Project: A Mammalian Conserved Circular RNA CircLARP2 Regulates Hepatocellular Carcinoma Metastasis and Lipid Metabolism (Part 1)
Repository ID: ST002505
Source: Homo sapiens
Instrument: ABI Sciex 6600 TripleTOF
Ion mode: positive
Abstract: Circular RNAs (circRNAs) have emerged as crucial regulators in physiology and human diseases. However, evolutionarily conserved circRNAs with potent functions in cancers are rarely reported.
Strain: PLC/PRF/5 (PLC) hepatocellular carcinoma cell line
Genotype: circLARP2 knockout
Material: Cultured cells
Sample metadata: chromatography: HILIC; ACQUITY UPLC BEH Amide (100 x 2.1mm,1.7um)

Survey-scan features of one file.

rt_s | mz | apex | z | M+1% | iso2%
1121 | 605.549 | 1.8e7 | 1 | 46 | -
1121 | 623.575 | 1.8e7 | 1 | 41 | 11
1121 | 663.628 | 1.2e7 | 1 | 49 | 12
1121 | 579.534 | 8.9e6 | 1 | 42 | -
1121 | 1075.034 | 6.4e6 | 1 | 80 | -
1121 | 1037.885 | 3.4e6 | 1 | 104 | 43
1121 | 1087.033 | 3.3e6 | 1 | 102 | -
1121 | 1466.355 | 3.2e6 | 1 | 102 | 64
1121 | 960.935 | 3.0e6 | 1 | 81 | -
1121 | 1435.389 | 2.6e6 | 1 | 117 | 88
1121 | 1444.377 | 1.8e6 | 1 | 140 | -
1121 | 745.701 | 1.7e6 | - | - | -
1121 | 999.944 | 1.7e6 | - | - | -
1121 | 1025.962 | 1.6e6 | - | - | -
1122 | 995.896 | 2.7e7 | 1 | 65 | 22
1122 | 661.648 | 7.8e6 | 1 | 49 | -
1122 | 969.880 | 7.2e6 | 1 | 74 | 29
1122 | 955.844 | 3.9e6 | 1 | 68 | 33
1122 | 301.288 | 3.9e6 | 1 | 20 | -
1122 | 1011.869 | 3.9e6 | 1 | 81 | -
1122 | 1049.016 | 1.9e6 | 1 | 77 | -
1122 | 924.872 | 1.8e6 | - | - | -
1123 | 934.917 | 6.2e6 | 1 | 66 | 24
1123 | 1501.436 | 4.8e6 | 1 | 119 | 61
1123 | 1506.390 | 2.0e6 | 1 | 120 | -
1123 | 1056.988 | 5.2e6 | 1 | 80 | 78
1123 | 635.632 | 4.0e6 | 1 | 40 | -
1123 | 1475.419 | 3.1e6 | 1 | 107 | 64
1123 | 792.758 | 2.0e6 | 1 | 51 | -
1124 | 381.351 | 1.2e7 | 1 | 32 | -
1124 | 766.742 | 9.8e6 | 1 | 52 | 16
1124 | 797.712 | 3.8e6 | 1 | 66 | -
1124 | 1118.061 | 2.3e6 | 1 | 73 | -
1124 | 908.899 | 1.9e6 | 1 | 72 | -
1124 | 794.771 | 1.7e6 | 1 | 61 | -
1124 | 1542.468 | 1.7e6 | - | - | -
1125 | 1030.971 | 2.0e7 | 1 | 74 | 40
1125 | 771.696 | 1.6e7 | 1 | 61 | 18
1125 | 1516.454 | 5.1e6 | - | - | -
1125 | 1035.926 | 2.5e6 | 1 | 80 | -
1125 | 705.676 | 2.3e6 | - | - | -
1125 | 731.693 | 2.1e6 | 1 | 54 | -
1125 | 1520.406 | 1.7e6 | 1 | 140 | -
1125 | 1508.400 | 1.6e6 | 1 | 62 | -
1126 | 1004.954 | 2.7e7 | 1 | 68 | 31
1126 | 974.946 | 2.0e7 | 1 | 72 | -
1126 | 701.679 | 9.2e6 | 1 | 56 | 28
1126 | 978.938 | 8.9e6 | 1 | 60 | 20
1126 | 979.900 | 5.5e6 | 1 | 73 | 26
1126 | 1000.962 | 4.1e6 | 1 | 92 | -
1126 | 1009.911 | 3.1e6 | 1 | 80 | -
1126 | 957.918 | 2.1e6 | 1 | 71 | -
1126 | 371.367 | 1.8e6 | - | - | -
1127 | 953.885 | 1.6e7 | 1 | 67 | 24
1127 | 563.539 | 1.5e7 | 1 | 41 | -
1127 | 976.959 | 1.5e7 | 1 | 57 | -
1127 | 565.555 | 8.8e6 | 1 | 37 | 7
1127 | 1002.978 | 5.1e6 | 1 | 60 | -
1127 | 969.859 | 2.6e6 | 1 | 74 | 21
1128 | 931.903 | 4.7e6 | 1 | 62 | 26
1128 | 1099.031 | 3.7e6 | 1 | 63 | -
1128 | 1097.019 | 3.7e6 | 1 | 83 | -
1128 | 1075.959 | 2.4e6 | 1 | 74 | 32
1129 | 927.869 | 7.5e6 | 1 | 60 | 23
1129 | 1263.185 | 3.3e6 | 1 | 94 | 50
1129 | 1071.003 | 2.5e7 | 1 | 78 | 53
1129 | 922.914 | 2.4e7 | 1 | 63 | 22
1129 | 537.523 | 2.1e7 | 1 | 40 | 8
1129 | 705.651 | 8.4e6 | 1 | 52 | 16
1129 | 677.619 | 4.9e6 | 1 | 46 | -
1129 | 1504.454 | 3.1e6 | - | - | -
1129 | 905.888 | 3.1e6 | 1 | 74 | 18
1129 | 733.683 | 2.6e6 | - | - | -
1129 | 1570.502 | 2.1e6 | 1 | 84 | 51
1129 | 731.666 | 2.0e6 | 1 | 55 | -
1129 | 1129.081 | 1.8e6 | 1 | 76 | -
1129 | 1175.082 | 1.6e6 | 1 | 68 | -
1130 | 649.591 | 1.9e7 | 1 | 52 | 20
1130 | 1023.927 | 7.9e6 | 1 | 70 | 26
1130 | 745.705 | 7.6e6 | 1 | 52 | 17
1130 | 1049.943 | 6.9e6 | 1 | 79 | 28
1130 | 633.580 | 4.1e6 | 1 | 44 | -
1130 | 621.559 | 3.8e6 | 1 | 55 | -
1130 | 678.680 | 3.0e6 | 1 | 21 | -
1130 | 1009.891 | 2.7e6 | 1 | 89 | -
1130 | 806.774 | 2.6e6 | 1 | 67 | -
1130 | 659.596 | 2.4e6 | 1 | 55 | -
1130 | 811.727 | 2.0e6 | 1 | 52 | -
1130 | 607.564 | 1.9e6 | 1 | 45 | -
1131 | 1132.075 | 2.0e7 | 1 | 86 | 38
1131 | 1548.434 | 1.1e7 | 1 | 126 | 85
1131 | 623.575 | 9.0e6 | 1 | 44 | -
1131 | 719.689 | 8.2e6 | 1 | 52 | 12
1131 | 717.674 | 8.2e6 | - | - | -
1131 | 808.789 | 7.8e6 | 1 | 64 | 17
1131 | 763.731 | 6.1e6 | 1 | 54 | 19
1131 | 978.919 | 5.8e6 | - | - | -
1131 | 689.679 | 3.7e6 | 1 | 48 | 16
1131 | 801.687 | 3.2e6 | 1 | 58 | 20
1131 | 1526.452 | 3.0e6 | 1 | 140 | 70
1131 | 692.662 | 2.7e6 | - | - | -
1131 | 679.636 | 2.7e6 | 1 | 45 | -
1131 | 1103.066 | 1.9e6 | 1 | 68 | 41
1131 | 595.544 | 1.9e6 | 1 | 49 | -
1131 | 997.911 | 1.8e6 | 1 | 66 | -
1131 | 419.315 | 1.7e6 | - | - | -
1131 | 1089.049 | 1.6e6 | 1 | 52 | -
1132 | 992.956 | 2.7e7 | 1 | 70 | 27
1132 | 257.226 | 8.3e6 | 1 | 26 | -
1132 | 338.341 | 3.4e6 | - | - | -
1132 | 217.107 | 2.6e6 | - | - | -
1133 | 243.210 | 1.1e7 | 1 | 19 | -
1133 | 287.273 | 9.0e6 | 1 | 25 | -
1133 | 215.179 | 7.9e6 | 1 | 17 | -
1133 | 273.257 | 5.0e6 | 1 | 19 | -
1133 | 962.951 | 3.4e6 | 1 | 73 | 35
1133 | 245.226 | 2.0e6 | - | - | -
1133 | 282.279 | 2.0e6 | - | - | -
1134 | 259.241 | 7.4e6 | 1 | 20 | -
1134 | 1522.417 | 6.8e6 | 1 | 110 | 70
1134 | 229.195 | 5.6e6 | 1 | 18 | -
1134 | 201.163 | 5.0e6 | 1 | 14 | -
1134 | 233.226 | 4.8e6 | 1 | 14 | -
1134 | 203.179 | 4.8e6 | 1 | 17 | -
1134 | 663.664 | 4.6e6 | 1 | 46 | -
1134 | 247.241 | 4.2e6 | - | - | -
1134 | 219.210 | 4.0e6 | 1 | 17 | -
1134 | 737.693 | 3.8e6 | 1 | 68 | 18
1134 | 1500.438 | 3.7e6 | 1 | 87 | 48
1134 | 313.288 | 3.7e6 | 1 | 24 | -
1134 | 217.195 | 3.6e6 | - | - | -
1134 | 936.931 | 2.7e6 | 1 | 59 | -
1134 | 783.771 | 2.6e6 | 1 | 31 | -
1134 | 261.257 | 2.5e6 | 1 | 26 | -
1134 | 1110.001 | 2.2e6 | 1 | 40 | 25
1134 | 1085.020 | 2.1e6 | 1 | 78 | -
1134 | 285.257 | 2.0e6 | - | - | -
1134 | 205.195 | 2.0e6 | - | - | -
1134 | 1108.999 | 1.8e6 | - | - | -
1134 | 754.742 | 1.5e7 | 1 | 52 | 16
1134 | 1059.001 | 5.1e6 | 1 | 85 | 38
1134 | 1474.424 | 3.5e6 | 1 | 97 | 62
1134 | 1106.059 | 2.8e6 | 1 | 92 | 38
1134 | 1557.497 | 1.6e6 | 1 | 113 | 82
1135 | 759.696 | 6.9e6 | 1 | 61 | 20
1135 | 1496.403 | 6.4e6 | 1 | 110 | 62
1136 | 1032.986 | 6.5e6 | 1 | 69 | 29
1136 | 1531.483 | 6.5e6 | 1 | 121 | 65
1136 | 301.288 | 4.5e6 | 1 | 29 | -
1136 | 794.773 | 4.2e6 | 1 | 56 | 23
1136 | 1006.970 | 2.4e6 | 1 | 58 | -
1136 | 1536.435 | 2.2e6 | 1 | 114 | 68
1136 | 1146.091 | 1.9e6 | 1 | 86 | -
1137 | 703.695 | 1.4e7 | 1 | 53 | 17
1137 | 1099.034 | 8.5e6 | 1 | 89 | 54
1137 | 799.728 | 7.2e6 | 1 | 64 | 21
1137 | 1002.977 | 5.0e6 | 1 | 71 | -
1137 | 591.570 | 3.6e6 | 1 | 43 | -
1137 | 1505.466 | 2.2e6 | 1 | 116 | 67
1137 | 959.934 | 1.6e6 | 1 | 68 | -
1138 | 976.961 | 1.7e7 | 1 | 68 | -
1138 | 565.555 | 8.1e6 | 1 | 42 | 9
1138 | 981.916 | 5.1e6 | 1 | 64 | 30
1138 | 1004.991 | 4.7e6 | 1 | 56 | -
1139 | 677.679 | 2.5e7 | 1 | 52 | 13
1139 | 1073.019 | 2.2e7 | 1 | 79 | 39
1139 | 950.946 | 1.4e7 | 1 | 67 | 23
1139 | 1331.248 | 1.1e7 | 1 | 105 | 59
1139 | 733.684 | 7.7e6 | 1 | 60 | -
1139 | 955.901 | 5.8e6 | 1 | 63 | 23
1139 | 1077.975 | 2.7e6 | 1 | 67 | 27
1139 | 538.527 | 2.6e6 | - | - | -
1139 | 933.919 | 2.0e6 | 1 | 60 | -
1140 | 1047.003 | 2.0e7 | 1 | 76 | 34
1140 | 649.591 | 1.4e7 | 1 | 52 | -
1140 | 1032.966 | 1.0e7 | 1 | 75 | 30
1140 | 1037.923 | 2.2e6 | 1 | 75 | 21
1140 | 1051.959 | 2.2e6 | 1 | 76 | -
1142 | 1020.986 | 5.8e6 | 1 | 72 | 25
1142 | 623.575 | 5.3e6 | 1 | 47 | 11
1142 | 1006.950 | 3.5e6 | 1 | 73 | 27
1144 | 813.744 | 4.7e6 | 1 | 62 | 21
1144 | 808.789 | 3.1e6 | 1 | 63 | -
1144 | 1087.035 | 2.8e6 | 1 | 74 | -
1144 | 691.695 | 2.2e6 | 1 | 49 | -
1145 | 1573.530 | 3.0e6 | 1 | 125 | 83
1145 | 1061.019 | 2.6e6 | 1 | 86 | -
1146 | 1547.515 | 1.9e7 | 1 | 115 | 68
1146 | 782.773 | 7.4e6 | 1 | 51 | 19
1146 | 787.729 | 5.3e6 | 1 | 53 | 17
1146 | 1552.468 | 5.3e6 | 1 | 120 | 70
1146 | 810.803 | 2.7e6 | 1 | 51 | -
1146 | 243.210 | 2.4e6 | - | - | -
1146 | 1530.487 | 2.2e6 | 1 | 124 | 60
1146 | 1127.066 | 2.2e6 | 1 | 93 | 65
1146 | 257.226 | 1.9e6 | - | - | -
1146 | 215.179 | 1.8e6 | - | - | -
1146 | 287.273 | 1.6e6 | - | - | -
1147 | 1004.993 | 2.4e6 | 1 | 81 | -
1148 | 1101.050 | 9.0e6 | 1 | 83 | 46
1149 | 1075.034 | 1.3e7 | 1 | 77 | 33
1149 | 1399.311 | 1.1e7 | 1 | 108 | 62
1149 | 705.711 | 6.9e6 | 1 | 53 | 15
1149 | 1060.998 | 4.6e6 | 1 | 75 | 34
1149 | 383.366 | 4.5e6 | 1 | 31 | -
1149 | 978.977 | 4.4e6 | 1 | 69 | 29
1149 | 761.715 | 3.1e6 | 1 | 50 | 18
1149 | 677.621 | 1.7e6 | 1 | 62 | -
1150 | 1049.019 | 3.3e6 | 1 | 78 | 27
1151 | 1034.984 | 2.5e6 | 1 | 67 | 26
1151 | 735.700 | 1.7e6 | 1 | 52 | -
1157 | 1129.083 | 1.8e6 | 1 | 97 | 62
1158 | 1103.067 | 4.5e6 | 1 | 76 | 34
1159 | 1077.051 | 1.7e6 | 1 | 73 | 31
1163 | 1101.008 | 4.9e6 | 1 | 87 | 35
1163 | 1105.965 | 1.6e6 | 1 | 84 | 37
1228 | 228.105 | 1.6e6 | - | - | -
1268 | 216.922 | 1.7e6 | - | - | -
1273 | 226.951 | 7.9e6 | 1 | 3 | 2
1273 | 362.926 | 2.4e6 | 1 | 7 | -
1274 | 430.913 | 3.7e6 | 1 | 7 | -
1275 | 498.901 | 1.9e6 | 1 | 9 | -
1276 | 566.888 | 1.7e6 | - | - | -
1286 | 288.922 | 2.8e6 | 1 | 7 | -
1299 | 760.584 | 1.9e6 | 1 | 46 | 15
1319 | 732.553 | 1.6e6 | - | - | -
